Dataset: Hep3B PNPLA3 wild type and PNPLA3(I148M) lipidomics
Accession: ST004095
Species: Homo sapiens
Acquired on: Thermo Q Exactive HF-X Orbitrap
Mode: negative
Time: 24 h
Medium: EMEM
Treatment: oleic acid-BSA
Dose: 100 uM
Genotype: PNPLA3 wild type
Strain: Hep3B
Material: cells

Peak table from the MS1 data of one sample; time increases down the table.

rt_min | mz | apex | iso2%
21.34 | 216.9806 | 4.7e4 | -
21.36 | 656.8850 | 1.8e5 | -
21.36 | 572.9243 | 6.3e4 | -
21.36 | 674.9346 | 5.9e4 | -
21.37 | 737.5803 | 8.7e4 | -
21.37 | 230.9313 | 7.8e4 | -
21.37 | 724.8729 | 6.1e4 | -
21.37 | 297.0589 | 4.2e4 | -
21.37 | 1017.8370 | 3.5e4 | -
21.39 | 604.8716 | 6.3e4 | -
21.39 | 610.5614 | 4.8e4 | -
21.40 | 611.5620 | 1.5e5 | -
21.40 | 720.5898 | 3.6e4 | -
21.42 | 499.4354 | 2.4e5 | -
21.42 | 646.8565 | 4.2e4 | -
21.42 | 566.9018 | 3.6e4 | -
21.43 | 843.5924 | 4.5e4 | -
21.43 | 714.8438 | 3.6e4 | -
21.43 | 742.9221 | 3.6e4 | -
21.45 | 813.5975 | 3.3e5 | 17
21.45 | 793.6292 | 1.1e5 | -
21.45 | 657.4740 | 4.4e4 | -
21.46 | 797.6024 | 2.2e5 | -
21.46 | 859.5873 | 1.2e5 | 25
21.46 | 762.6010 | 1.0e5 | -
21.46 | 715.6133 | 7.4e4 | 44
21.46 | 723.6863 | 4.8e4 | -
21.46 | 839.6187 | 4.5e4 | -
21.46 | 769.5702 | 4.2e4 | -
21.48 | 735.5815 | 2.2e5 | -
21.48 | 578.8686 | 7.0e4 | -
21.48 | 719.5866 | 7.0e4 | -
21.48 | 569.5143 | 5.6e4 | -
21.48 | 688.9572 | 3.9e4 | -
21.48 | 792.8596 | 3.7e4 | -
21.48 | 777.6346 | 3.6e4 | -
21.49 | 410.9513 | 6.5e4 | -
21.49 | 672.8595 | 4.8e4 | -
21.49 | 668.6265 | 4.4e4 | -
21.49 | 203.9405 | 4.1e4 | -
21.49 | 721.5856 | 3.6e4 | -
21.51 | 536.8838 | 1.9e5 | -
21.52 | 333.9379 | 8.2e4 | -
21.52 | 465.4308 | 3.6e4 | -
21.54 | 249.0315 | 1.9e5 | -
21.54 | 214.4388 | 7.2e4 | -
21.54 | 248.9886 | 6.9e4 | -
21.54 | 206.9421 | 4.6e4 | -
21.54 | 464.9547 | 4.4e4 | -
21.54 | 240.9284 | 4.1e4 | -
21.54 | 373.0496 | 3.8e4 | -
21.55 | 985.8444 | 1.6e5 | 35
21.55 | 336.9417 | 4.5e4 | -
21.55 | 300.9196 | 4.1e4 | -
21.57 | 248.9747 | 1.5e5 | -
21.57 | 362.9410 | 7.4e4 | -
21.57 | 227.9815 | 6.0e4 | -
21.57 | 959.8276 | 5.3e4 | -
21.57 | 356.1438 | 3.9e4 | -
21.57 | 291.0334 | 3.9e4 | -
21.58 | 248.9480 | 2.1e5 | -
21.58 | 204.9699 | 1.7e5 | -
21.58 | 248.9405 | 9.1e4 | -
21.58 | 250.1082 | 8.8e4 | -
21.58 | 247.8200 | 8.3e4 | -
21.58 | 695.6548 | 6.6e4 | -
21.58 | 248.9843 | 6.5e4 | -
21.58 | 328.9802 | 3.7e4 | -
21.60 | 471.4040 | 5.3e4 | -
21.60 | 231.9853 | 5.3e4 | -
21.60 | 265.9505 | 4.3e4 | -
21.60 | 322.8930 | 3.5e4 | -
21.62 | 274.9765 | 2.2e5 | -
21.62 | 249.0283 | 1.0e5 | -
21.62 | 296.8927 | 8.7e4 | -
21.62 | 248.9265 | 5.5e4 | -
21.62 | 214.4354 | 5.5e4 | -
21.62 | 532.9419 | 3.7e4 | -
21.63 | 555.4987 | 2.8e5 | -
21.63 | 656.8850 | 2.0e5 | -
21.63 | 442.8939 | 1.2e5 | -
21.63 | 436.9492 | 1.1e5 | -
21.63 | 639.5933 | 1.0e5 | -
21.63 | 500.4386 | 9.9e4 | -
21.63 | 367.9606 | 6.8e4 | -
21.63 | 248.9359 | 6.7e4 | -
21.63 | 401.9253 | 6.1e4 | -
21.63 | 392.9561 | 4.9e4 | -
21.63 | 498.9161 | 3.9e4 | -
21.63 | 640.9112 | 3.8e4 | -
21.63 | 275.0764 | 3.5e4 | -
21.64 | 538.9595 | 1.2e5 | -
21.64 | 667.6236 | 7.5e4 | -
21.64 | 612.5645 | 7.3e4 | -
21.64 | 469.9131 | 4.8e4 | -
21.64 | 566.9027 | 4.1e4 | -
21.64 | 330.0360 | 4.0e4 | -
21.64 | 396.9676 | 3.8e4 | -
21.66 | 485.4197 | 1.0e5 | -
21.66 | 762.6014 | 9.4e4 | -
21.66 | 273.9803 | 6.6e4 | -
21.66 | 352.9879 | 5.5e4 | -
21.66 | 473.2824 | 5.2e4 | -
21.66 | 646.8568 | 4.8e4 | -
21.66 | 503.9353 | 4.2e4 | -
21.66 | 546.9270 | 4.2e4 | -
21.66 | 526.8552 | 3.8e4 | -
21.66 | 672.8595 | 3.5e4 | -
21.67 | 813.5977 | 2.8e5 | 12
21.67 | 797.6029 | 1.4e5 | -
21.67 | 248.8908 | 1.2e5 | -
21.67 | 793.6288 | 9.5e4 | -
21.67 | 584.5333 | 9.1e4 | -
21.67 | 859.5871 | 8.7e4 | -
21.67 | 229.9054 | 6.3e4 | -
21.67 | 640.5951 | 5.2e4 | -
21.67 | 364.8791 | 4.0e4 | -
21.67 | 742.9223 | 3.8e4 | -
21.67 | 528.9307 | 3.5e4 | -
21.69 | 510.8810 | 8.6e4 | -
21.69 | 719.5859 | 5.5e4 | -
21.69 | 724.8732 | 5.2e4 | -
21.69 | 792.8595 | 3.8e4 | -
21.70 | 606.9471 | 8.1e4 | -
21.70 | 674.9341 | 5.8e4 | -
21.70 | 624.8682 | 4.4e4 | -
21.70 | 265.1477 | 3.5e4 | -
21.73 | 999.8595 | 6.7e4 | -
21.76 | 362.9407 | 7.7e4 | -
21.76 | 404.9290 | 6.7e4 | -
21.76 | 225.0072 | 4.1e4 | -
21.78 | 336.9414 | 4.1e4 | -
21.80 | 973.8441 | 3.9e4 | -
21.82 | 509.4936 | 2.4e5 | -
21.82 | 677.6815 | 1.3e5 | -
21.82 | 593.5876 | 1.2e5 | -
21.82 | 691.6970 | 1.1e5 | -
21.82 | 705.7128 | 1.1e5 | -
21.82 | 733.7439 | 9.3e4 | -
21.82 | 531.4080 | 7.4e4 | -
21.82 | 804.5761 | 6.7e4 | -
21.82 | 761.7752 | 6.4e4 | -
21.82 | 608.6066 | 5.6e4 | -
21.82 | 720.7320 | 5.2e4 | -
21.82 | 775.7912 | 5.0e4 | -
21.82 | 817.8376 | 4.0e4 | -
21.84 | 425.4000 | 2.2e5 | -
21.84 | 325.1841 | 1.5e5 | -
21.84 | 241.9959 | 1.1e5 | -
21.84 | 498.1531 | 7.9e4 | -
21.84 | 308.9158 | 6.5e4 | -
21.84 | 486.9966 | 5.5e4 | -
21.84 | 747.7594 | 5.4e4 | -
21.84 | 789.8067 | 4.8e4 | -
21.84 | 803.8225 | 4.2e4 | -
21.84 | 369.3373 | 4.2e4 | -
21.84 | 699.6010 | 4.0e4 | -
21.84 | 497.4577 | 3.8e4 | -
21.84 | 451.4154 | 3.5e4 | -
21.84 | 767.7498 | 3.5e4 | -
21.85 | 311.1686 | 2.0e5 | -
21.85 | 579.5720 | 1.1e5 | -
21.85 | 663.6659 | 8.9e4 | -
21.85 | 582.8798 | 6.7e4 | -
21.85 | 587.4711 | 5.0e4 | -
21.85 | 556.8805 | 4.2e4 | -
21.85 | 739.7186 | 4.1e4 | -
21.85 | 636.6383 | 3.8e4 | -
21.85 | 532.9421 | 3.8e4 | -
21.85 | 526.8547 | 3.7e4 | -
21.87 | 467.4466 | 3.2e5 | -
21.87 | 468.8963 | 1.2e5 | -
21.87 | 483.4417 | 9.6e4 | -
21.87 | 719.7285 | 7.5e4 | -
21.87 | 559.4398 | 6.7e4 | -
21.87 | 265.9504 | 4.2e4 | -
21.87 | 412.3875 | 4.1e4 | -
21.87 | 732.6245 | 3.6e4 | -
21.88 | 374.9064 | 1.6e5 | -
21.88 | 442.8937 | 1.1e5 | -
21.88 | 706.7161 | 5.8e4 | -
21.88 | 594.5911 | 5.5e4 | -
21.88 | 464.9548 | 4.3e4 | -
21.88 | 326.1874 | 3.9e4 | -
21.88 | 486.0026 | 3.6e4 | -
21.90 | 306.9189 | 2.1e5 | -
21.90 | 470.9717 | 1.5e5 | -
21.90 | 1013.8752 | 1.5e5 | -
21.90 | 333.9377 | 8.0e4 | -
21.90 | 368.8893 | 4.4e4 | -
21.91 | 402.9844 | 1.8e5 | -
21.91 | 435.8937 | 7.8e4 | -
21.91 | 392.9559 | 5.0e4 | -
21.91 | 203.9284 | 4.9e4 | -
21.93 | 324.9682 | 3.9e4 | -
21.93 | 439.8883 | 3.6e4 | -
21.94 | 538.9592 | 1.2e5 | -
21.94 | 359.0705 | 5.3e4 | -
21.94 | 231.9852 | 5.0e4 | -
21.94 | 266.9322 | 4.2e4 | -
21.94 | 1030.8740 | 3.8e4 | -
21.96 | 286.0267 | 1.7e5 | -
21.96 | 204.9698 | 1.1e5 | -
21.96 | 214.4340 | 7.4e4 | -
21.96 | 430.0689 | 6.3e4 | -
21.96 | 410.9513 | 6.0e4 | -
21.96 | 407.1685 | 5.8e4 | -
21.96 | 297.1621 | 4.6e4 | -
21.97 | 274.9766 | 2.3e5 | -
21.97 | 536.8836 | 2.2e5 | -
21.97 | 280.8981 | 5.4e4 | -
21.97 | 376.9035 | 4.9e4 | -
21.97 | 352.9877 | 4.6e4 | -
21.97 | 364.8792 | 4.2e4 | -
21.99 | 250.1084 | 6.5e4 | -
21.99 | 247.8197 | 6.2e4 | -
22.00 | 504.9361 | 3.4e5 | -
22.00 | 572.9241 | 7.2e4 | -
22.00 | 367.9604 | 5.0e4 | -
22.00 | 369.9646 | 4.0e4 | -
22.00 | 469.9128 | 4.0e4 | -
22.02 | 578.8686 | 7.3e4 | -
22.02 | 273.9803 | 5.5e4 | -
22.02 | 546.9261 | 4.8e4 | -
22.03 | 481.3322 | 9.1e4 | -
22.03 | 297.0590 | 4.0e4 | -
22.07 | 257.1759 | 3.7e4 | -
22.12 | 715.6126 | 8.1e4 | -
22.13 | 794.6321 | 7.7e4 | -
22.15 | 751.7161 | 4.5e4 | -
22.18 | 843.5925 | 7.7e4 | -
22.18 | 769.5703 | 7.0e4 | -
22.18 | 811.5817 | 5.2e4 | -
22.19 | 814.6009 | 3.0e5 | 7
22.19 | 793.6288 | 1.8e5 | -
22.19 | 859.5875 | 1.7e5 | 27
22.19 | 777.6331 | 5.0e4 | -
22.19 | 840.6218 | 4.8e4 | -
22.19 | 315.2538 | 4.3e4 | -
22.19 | 1096.8564 | 3.8e4 | -
22.24 | 313.2383 | 4.3e4 | -
22.25 | 241.9959 | 8.0e4 | -
22.25 | 640.9111 | 5.6e4 | -
22.25 | 248.9360 | 4.4e4 | -
22.27 | 510.8810 | 9.9e4 | -
22.27 | 401.9252 | 5.8e4 | -
22.27 | 537.9010 | 4.2e4 | -
22.27 | 528.9305 | 4.0e4 | -
22.29 | 296.8926 | 7.2e4 | -
22.29 | 444.8908 | 4.3e4 | -
22.29 | 512.8783 | 3.8e4 | -
22.29 | 556.8800 | 3.5e4 | -
22.30 | 248.8848 | 1.0e5 | -
22.30 | 606.9468 | 8.0e4 | -
22.30 | 664.9055 | 4.2e4 | -
22.30 | 248.9319 | 3.7e4 | -
22.32 | 248.8907 | 1.1e5 | -
22.32 | 229.9054 | 5.0e4 | -
22.39 | 740.8476 | 3.6e4 | -
22.42 | 674.9342 | 6.3e4 | -
22.42 | 295.9510 | 4.1e4 | -
22.50 | 299.9795 | 3.6e4 | -
22.51 | 841.6276 | 3.5e4 | -
22.57 | 571.4761 | 5.1e4 | -
22.61 | 473.2822 | 6.1e4 | -
22.68 | 570.5175 | 3.5e4 | -
22.70 | 330.0359 | 3.5e4 | -
22.76 | 280.8982 | 3.8e4 | -
22.78 | 426.4034 | 6.6e4 | -
22.78 | 203.9285 | 5.6e4 | -
22.79 | 646.8565 | 6.1e4 | -
22.79 | 699.6053 | 3.6e4 | -
22.79 | 248.9406 | 3.5e4 | -
22.81 | 471.3870 | 4.3e4 | -
22.81 | 678.6854 | 3.5e4 | -
22.82 | 803.8224 | 3.8e4 | -
23.07 | 815.5628 | 3.5e4 | -
23.08 | 769.5700 | 1.2e5 | -
23.08 | 1012.8741 | 7.0e4 | -
23.10 | 625.5780 | 3.6e4 | -
23.13 | 748.6187 | 8.6e4 | -
23.13 | 774.6443 | 4.0e4 | -
23.13 | 627.5388 | 3.8e4 | -
23.15 | 781.6078 | 5.5e4 | -
23.18 | 271.2280 | 4.6e4 | -
23.21 | 816.6071 | 3.7e4 | -
23.23 | 640.5951 | 7.4e4 | -
23.24 | 825.6325 | 3.6e4 | -
23.26 | 1079.8583 | 4.7e4 | -
23.26 | 841.6266 | 4.0e4 | -
23.27 | 1017.8367 | 4.4e4 | -
23.29 | 736.5850 | 1.6e5 | -
23.29 | 214.4331 | 6.7e4 | -
23.32 | 566.9011 | 3.6e4 | -
23.34 | 499.4354 | 3.2e5 | -
23.34 | 244.9004 | 1.6e5 | -
23.34 | 513.4516 | 1.2e5 | -
23.34 | 569.5147 | 7.6e4 | -
23.34 | 686.5914 | 3.7e4 | -
23.34 | 274.0877 | 3.5e4 | -
23.35 | 713.6202 | 1.7e5 | -
23.35 | 397.3685 | 1.6e5 | -
23.35 | 565.5564 | 1.5e5 | -
23.35 | 581.5274 | 1.3e5 | -
23.35 | 468.4501 | 1.2e5 | -
23.35 | 248.8885 | 7.7e4 | -
23.35 | 297.1528 | 7.4e4 | -
23.35 | 204.9701 | 6.9e4 | -
23.35 | 511.4730 | 6.7e4 | -
23.35 | 668.6266 | 6.3e4 | -
23.35 | 539.5049 | 4.3e4 | -
23.35 | 277.1444 | 4.1e4 | -
23.35 | 204.0410 | 4.0e4 | -
23.35 | 386.9397 | 4.0e4 | -
23.35 | 615.5027 | 3.9e4 | -
23.35 | 621.4751 | 3.8e4 | -
23.37 | 481.4624 | 3.1e5 | -
23.37 | 453.4312 | 3.1e5 | -
23.37 | 701.5840 | 3.0e5 | -
23.37 | 709.6462 | 2.6e5 | -
23.37 | 495.4782 | 2.4e5 | -
23.37 | 537.5250 | 2.0e5 | -
23.37 | 523.5094 | 2.0e5 | -
23.37 | 609.5580 | 1.7e5 | -
23.37 | 551.5408 | 1.4e5 | -
23.37 | 339.1998 | 9.4e4 | -
23.37 | 457.3882 | 7.7e4 | -
23.37 | 751.7167 | 4.8e4 | -
23.37 | 580.5756 | 4.6e4 | -
23.37 | 789.8067 | 4.5e4 | -
23.37 | 497.4393 | 4.2e4 | -
23.37 | 567.5364 | 4.0e4 | -
23.37 | 280.8983 | 3.8e4 | -
23.37 | 624.8679 | 3.7e4 | -
23.37 | 456.4139 | 3.6e4 | -
23.37 | 441.3947 | 3.5e4 | -
23.38 | 439.4154 | 2.7e5 | -
23.38 | 241.9960 | 1.1e5 | -
23.38 | 510.4970 | 1.0e5 | -
23.38 | 249.0300 | 7.7e4 | -
23.38 | 498.1532 | 6.1e4 | -
23.38 | 514.4545 | 4.5e4 | -
23.38 | 714.8441 | 4.5e4 | -
23.38 | 599.5072 | 3.7e4 | -
23.38 | 817.8375 | 3.5e4 | -
23.38 | 463.3257 | 3.5e4 | -
23.40 | 714.6236 | 1.0e5 | -
23.40 | 637.5900 | 6.8e4 | -
23.40 | 348.9539 | 5.4e4 | -
23.40 | 493.4624 | 3.7e4 | -
23.40 | 549.5250 | 3.5e4 | -
23.41 | 1028.8691 | 2.2e5 | -
23.41 | 411.3842 | 1.3e5 | -
23.41 | 727.6002 | 1.1e5 | -
23.41 | 462.3225 | 6.9e4 | -
23.41 | 469.4259 | 3.7e4 | -
23.41 | 740.8474 | 3.6e4 | -
23.42 | 726.6448 | 3.2e5 | -
23.42 | 556.5018 | 1.5e5 | -
23.42 | 685.5882 | 5.4e4 | -
23.42 | 265.1478 | 4.9e4 | -
23.44 | 625.5775 | 3.9e4 | -
23.46 | 612.5649 | 8.8e4 | -
23.47 | 831.6474 | 3.7e4 | -
23.49 | 610.5613 | 6.9e4 | -
23.49 | 1141.8426 | 3.5e4 | -
23.50 | 1007.8971 | 5.4e4 | -
23.52 | 659.4537 | 4.7e4 | -
23.56 | 667.6248 | 1.0e5 | -
23.56 | 727.6481 | 9.3e4 | -
23.56 | 214.4320 | 7.2e4 | -
23.56 | 758.6496 | 4.4e4 | -
23.56 | 688.9568 | 4.1e4 | -
23.58 | 584.5336 | 1.2e5 | -
23.58 | 711.6543 | 5.4e4 | -
23.61 | 249.0334 | 4.7e4 | -
23.64 | 810.9094 | 3.8e4 | -
23.65 | 716.6162 | 4.7e4 | -
23.67 | 525.4707 | 5.3e4 | -
23.68 | 728.6029 | 6.1e4 | -
23.70 | 541.4845 | 9.1e4 | -
23.70 | 677.5435 | 5.6e4 | -
23.70 | 693.6520 | 3.6e4 | -
23.71 | 702.5872 | 1.7e5 | -
23.71 | 213.9105 | 7.0e4 | -
23.71 | 622.6227 | 3.8e4 | -
23.73 | 214.4298 | 6.2e4 | -
23.73 | 248.9480 | 3.7e4 | -
23.76 | 841.6270 | 5.0e4 | -
23.78 | 721.5860 | 5.3e4 | -
23.79 | 1142.8452 | 3.7e4 | -
23.85 | 737.5801 | 1.2e5 | -
23.87 | 1095.8529 | 1.3e5 | -
23.87 | 659.4537 | 4.5e4 | -
23.88 | 214.4331 | 6.5e4 | -
23.88 | 1080.8616 | 3.9e4 | -
23.90 | 715.6128 | 1.0e5 | -
23.90 | 862.5942 | 3.9e4 | -
23.91 | 796.5906 | 3.7e4 | -
23.91 | 625.5781 | 3.6e4 | -
